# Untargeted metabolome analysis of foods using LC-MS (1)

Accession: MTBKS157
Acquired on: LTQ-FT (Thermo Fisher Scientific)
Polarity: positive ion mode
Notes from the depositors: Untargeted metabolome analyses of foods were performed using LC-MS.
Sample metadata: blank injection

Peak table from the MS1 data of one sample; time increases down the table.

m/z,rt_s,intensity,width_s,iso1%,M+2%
613.802,3214,2.6e3,25,-,-
789.172,3216,2.4e3,15,-,-
613.794,3216,2.4e3,10,-,-
690.540,3220,3.4e3,15,-,-
552.434,3220,2.7e3,40,-,-
325.210,3220,2.3e3,28,-,-
789.187,3220,2.3e3,28,-,-
198.185,3222,3.0e3,67,-,-
613.825,3229,2.9e3,15,-,-
279.159,3229,2.1e3,13,-,-
249.206,3233,2.6e3,11,-,-
392.287,3235,3.1e3,67,-,-
394.614,3237,2.3e3,15,-,-
279.159,3242,2.3e3,15,-,-
266.232,3244,2.5e3,64,-,-
249.206,3246,3.0e3,13,-,-
552.428,3246,2.6e3,6,-,-
392.287,3248,3.5e3,19,-,-
613.816,3252,3.5e3,17,-,-
690.543,3252,2.9e3,13,-,-
552.444,3252,2.4e3,53,-,-
789.184,3254,2.2e3,19,-,-
392.287,3265,3.7e3,30,-,-
613.829,3269,2.8e3,12,-,-
480.170,3271,2.5e3,239,-,-
613.807,3273,3.0e3,39,-,-
249.206,3275,3.5e3,33,-,-
198.185,3279,2.9e3,66,-,-
279.159,3285,2.7e3,52,-,-
690.526,3289,3.6e3,48,-,-
198.185,3297,3.1e3,64,-,-
392.287,3299,2.9e3,18,-,-
613.830,3299,2.7e3,8,-,-
392.287,3305,3.3e3,24,-,-
613.808,3307,3.4e3,22,-,-
266.232,3307,2.9e3,65,-,-
378.248,3307,2.2e3,20,-,-
1381.003,3311,2.8e3,16,-,-
394.592,3311,2.2e3,34,-,-
613.798,3313,3.7e3,24,-,-
